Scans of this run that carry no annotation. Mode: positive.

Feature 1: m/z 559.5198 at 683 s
[123.0398,88]
[159.0413,52]
[179.0699,51]
[226.9473,51]
[267.1243,70]
[303.2092,51]
[519.2681,57]
[557.3093,60]
[557.4901,100]

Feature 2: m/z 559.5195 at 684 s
[90.9771,1]
[173.0824,1]
[223.1236,2]
[237.1101,1]
[239.1301,2]
[283.2671,1]
[315.1530,1]
[557.4982,1]
[559.5117,100]

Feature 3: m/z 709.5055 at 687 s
[123.0416,4]
[195.1006,5]
[253.1041,4]
[325.1268,4]
[365.2049,4]
[559.5165,4]
[641.5060,100]
[642.5042,46]
[643.5222,15]
[707.1598,6]

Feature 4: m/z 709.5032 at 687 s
[90.9789,3]
[237.1092,5]
[251.1242,5]
[367.1645,3]
[641.3182,3]
[641.5034,100]
[642.5078,49]
[643.5155,14]
[707.1631,4]
[707.5862,3]

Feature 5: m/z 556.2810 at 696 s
[107.9693,66]
[123.0403,90]
[137.0579,57]
[226.9497,93]
[237.1041,100]
[355.1540,59]
[419.1975,73]
[519.2527,64]
[553.2628,50]
[554.2677,65]

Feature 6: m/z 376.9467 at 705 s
[80.9491,27]
[90.9771,100]
[107.9661,61]
[195.0972,40]
[237.1066,34]
[319.1476,41]
[319.1869,42]
[375.1621,46]
[375.2070,55]
[375.2520,37]

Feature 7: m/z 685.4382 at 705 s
[179.1052,3]
[255.1188,3]
[295.1147,3]
[309.1311,2]
[685.4288,100]

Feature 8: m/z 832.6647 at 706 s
[197.0760,3]
[226.9444,3]
[235.1381,3]
[309.1294,3]
[311.1455,3]
[424.1172,3]
[714.6125,3]
[832.6539,100]

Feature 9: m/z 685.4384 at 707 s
[137.0567,44]
[181.0832,43]
[237.1098,51]
[243.9371,48]
[351.1743,44]
[377.3879,44]
[405.2195,48]
[485.2141,61]
[683.3176,47]
[683.6243,100]

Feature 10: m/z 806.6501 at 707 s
[181.0826,54]
[226.9557,69]
[264.2697,100]
[311.0092,49]
[430.9073,52]
[630.6242,80]

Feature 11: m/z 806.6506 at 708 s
[184.0761,72]
[362.9191,100]
[421.2012,85]
[437.1824,71]
[751.5062,76]

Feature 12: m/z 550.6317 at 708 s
[90.9752,36]
[223.0927,29]
[266.2833,100]
[277.1745,28]
[284.2890,62]
[293.1728,27]
[494.2356,30]
[547.2897,32]
[547.3386,40]

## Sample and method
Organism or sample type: Homo sapiens
Acquired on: maXis
Clinical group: inflammatory bowel disease
Material: blood serum
Dataset: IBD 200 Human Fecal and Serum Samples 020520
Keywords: human, fecal, IBD
MassIVE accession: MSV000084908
